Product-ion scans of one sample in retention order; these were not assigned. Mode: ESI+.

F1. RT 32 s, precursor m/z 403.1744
119.0480 60
137.0578 3
282.9915 6
283.1104 29
283.1205 41
342.8787 17
373.0977 4
387.1881 9
403.1710 100

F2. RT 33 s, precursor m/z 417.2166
119.0855 49
120.0887 38
121.0922 10
135.0792 4
136.0834 3
283.1396 2
399.2032 2
417.2157 100

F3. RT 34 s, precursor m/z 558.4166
59.0513 4
117.0927 7
119.0868 4
143.1225 3
144.1203 3
144.1336 2
144.1440 2
171.1341 2
175.1313 6
189.0754 2
233.1742 5
291.2092 3
323.1641 2
407.2943 3
457.2268 5
485.1348 2
541.3491 2
541.3907 35
541.4270 4
558.4177 100

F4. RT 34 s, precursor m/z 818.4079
119.0854 11
281.1378 5
387.1780 26
404.2054 19
415.2096 100
432.2362 60
818.4061 37

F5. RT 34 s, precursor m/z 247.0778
65.0411 8
91.0564 42
91.0671 7
133.0665 10
155.0165 27
230.1473 18
247.0770 100

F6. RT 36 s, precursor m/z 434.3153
107.0855 4
119.0856 41
120.0892 27
121.0924 8
135.0802 16
136.0835 11
137.0862 4
282.1418 5
283.1444 7
417.2169 100

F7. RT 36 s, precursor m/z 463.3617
88.1144 18
119.0930 1
341.0311 1
342.0361 2
414.2126 1
430.0863 3
446.1171 1
463.3645 100

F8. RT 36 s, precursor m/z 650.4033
235.1797 100
236.1826 59

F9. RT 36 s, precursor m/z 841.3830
425.1384 7
426.1402 13
427.1390 20
453.1662 30
454.1693 44
455.1671 100

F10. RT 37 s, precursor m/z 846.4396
119.0856 13
135.0801 4
281.1377 8
415.2100 100
432.2364 48
846.4377 22

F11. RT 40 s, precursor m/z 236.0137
58.0680 8
86.0980 100
87.1013 61

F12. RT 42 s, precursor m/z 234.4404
83.0469 7
86.0981 98
86.1187 11
113.0635 5
113.9516 30
129.1272 8
143.0804 12
143.0939 6
155.0702 32
173.0840 37
174.0098 10
181.0978 18
217.1096 100

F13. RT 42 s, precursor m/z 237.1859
58.0695 2
59.0714 1
86.0981 30
87.1013 24
88.1043 5
237.1862 100

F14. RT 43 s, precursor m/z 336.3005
86.0976 15
102.1291 20
235.1797 100

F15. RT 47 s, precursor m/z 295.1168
97.0325 10
105.0727 5
107.0873 10
127.0840 12
133.0652 100
133.0816 22
147.0780 22
151.1150 13
175.0047 7
194.1172 15
221.1141 18
222.1265 16
232.9719 8
235.1712 24
239.1259 16
249.2211 12
253.1193 17
277.0943 17
277.1070 4
277.2161 52
278.1806 4
295.1153 83

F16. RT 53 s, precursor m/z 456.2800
59.0651 2
88.1134 34
119.0849 2
156.1429 4
383.3302 4
438.1033 2
439.3228 5
456.2842 100

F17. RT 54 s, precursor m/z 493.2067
88.1131 9
165.0362 8
208.9580 12
313.1211 8
320.9312 9
321.0374 5
322.9191 5
331.1258 23
337.0194 5
339.0487 5
347.0820 5
364.1894 11
369.1766 5
377.0762 5
377.1004 18
387.1861 10
395.1040 44
420.2341 10
432.8840 36
433.1475 29
433.1676 12
434.1815 6
451.1719 100
476.3081 11

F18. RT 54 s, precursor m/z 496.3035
83.0889 1
100.1133 12
119.0847 2
135.0794 1
283.1629 1
437.1806 1
438.1949 4
461.3158 1
479.3548 1
496.3054 100

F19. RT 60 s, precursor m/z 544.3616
88.1135 30
227.0831 3
261.1175 2
273.2580 1
424.1084 1
424.1773 1
440.1226 1
445.2180 3
471.1102 3
484.1162 4
488.0970 1
526.8913 3
544.3651 100

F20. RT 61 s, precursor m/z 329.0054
80.9787 11
98.9850 100
174.9896 46
176.9920 33
250.9922 10
252.9939 20
253.0060 24
329.0012 63

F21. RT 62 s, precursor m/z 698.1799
521.1373 15
594.1660 18
638.1578 100
656.1555 6
698.1761 51

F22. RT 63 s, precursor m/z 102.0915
60.0476 100
60.0840 11
102.0931 77

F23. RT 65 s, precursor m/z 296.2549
57.0721 6
88.0756 4
149.0235 100
166.0064 8
184.0199 13
205.0890 13
240.0758 15
254.1546 8
279.1582 21
279.1792 7
296.2533 50

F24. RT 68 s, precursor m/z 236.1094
74.9346 7
86.0992 21
87.1022 35
102.9651 5
113.0531 9
113.0623 13
134.9895 16
158.0103 14
159.0656 100
159.0980 14
180.1018 29
193.1191 26
194.1325 8
219.1095 28
219.1298 12
236.1109 37

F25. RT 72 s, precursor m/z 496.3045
100.1126 70
263.1226 10
269.9056 4
397.2035 20
479.2015 7
496.2989 100

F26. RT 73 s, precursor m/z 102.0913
60.0476 100
60.0839 8
102.0928 77

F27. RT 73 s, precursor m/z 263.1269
82.9981 44
98.9746 12
101.0094 69
101.9464 15
101.9550 12
104.9917 24
119.0843 16
133.0571 7
133.0665 16
143.0241 12
143.0543 94
162.0057 48
203.0760 4
203.0868 26
203.1110 100
221.1432 22
263.1247 66

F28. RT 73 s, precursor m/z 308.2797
89.0586 14
133.0913 11
151.0952 24
219.1569 13
235.1708 26
291.2507 100

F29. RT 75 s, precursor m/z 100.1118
53.0408 4
55.0576 100
58.0681 8
83.0871 70
100.1144 95

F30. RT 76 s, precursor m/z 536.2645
105.0704 7
133.0626 7
147.0673 12
223.0732 11
279.1271 12
281.0512 40
281.0601 16
281.0724 4
341.0049 32
393.0818 22
415.0531 10
449.1472 10
503.0899 16
503.1098 22
519.1123 22
519.2358 100
527.8685 17
536.2640 51

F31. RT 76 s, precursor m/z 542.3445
88.1148 19
89.0611 13
95.0867 5
100.1145 27
133.0672 14
133.0750 9
133.0837 23
146.9849 37
177.1103 7
231.1029 32
249.1116 49
291.1556 4
309.1613 6
309.1765 18
337.0184 6
371.2285 100
422.2220 11
425.2305 44
483.2521 88
525.1490 8
525.1739 34
525.1935 20
525.3996 59

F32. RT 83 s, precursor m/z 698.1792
521.1404 12
594.1683 18
638.1571 100
698.1794 48

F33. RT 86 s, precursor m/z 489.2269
59.0628 10
59.0697 3
105.0694 21
119.0467 4
247.1011 5
249.1085 6
369.1629 12
369.1751 2
383.1628 2
392.3415 7
392.3558 7
429.1553 7
429.2415 4
489.2275 100

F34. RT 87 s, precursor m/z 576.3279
88.1113 30
133.0780 1
133.0885 2
177.1088 2
184.0694 5
283.1635 2
455.2004 3
479.3922 25
496.4064 16
496.4260 22
516.1432 5
516.2155 2
559.3794 3
576.3286 100

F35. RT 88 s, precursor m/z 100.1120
55.0578 99
58.0695 7
83.0871 94
100.1135 100

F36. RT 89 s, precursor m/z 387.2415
267.1615 100
327.0829 11
327.1820 27
387.2463 7

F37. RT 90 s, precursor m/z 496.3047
104.1077 23
125.0009 7
184.0737 100
184.0938 4
313.2783 7
419.2325 4
478.3250 48

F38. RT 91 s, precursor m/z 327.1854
98.9852 67
151.0589 7
152.0634 12
153.0741 7
155.0827 6
174.9912 39
215.0318 14
226.0795 10
227.0875 4
235.1974 6
250.9960 45
267.1633 100
267.1908 5
327.1864 27

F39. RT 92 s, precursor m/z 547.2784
59.0645 40
119.0860 55
121.0646 4
132.0715 6
133.0751 7
133.0840 7
292.2419 6
367.0927 9
383.1425 100
404.2306 12
425.1507 63
425.1852 15
427.1344 41
427.1639 7
441.0342 8
443.1843 5
465.1493 11
487.1345 38
530.3628 13
530.3808 33

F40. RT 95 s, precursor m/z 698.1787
521.1374 10
594.1660 19
638.1558 100
656.1689 6
698.1782 51

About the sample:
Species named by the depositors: Homo sapiens
Data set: Metabolomics Workbench ST000708 - GNPS - Metabolic effects of weight reduction of very low energy diet vs dietary counseling
Repository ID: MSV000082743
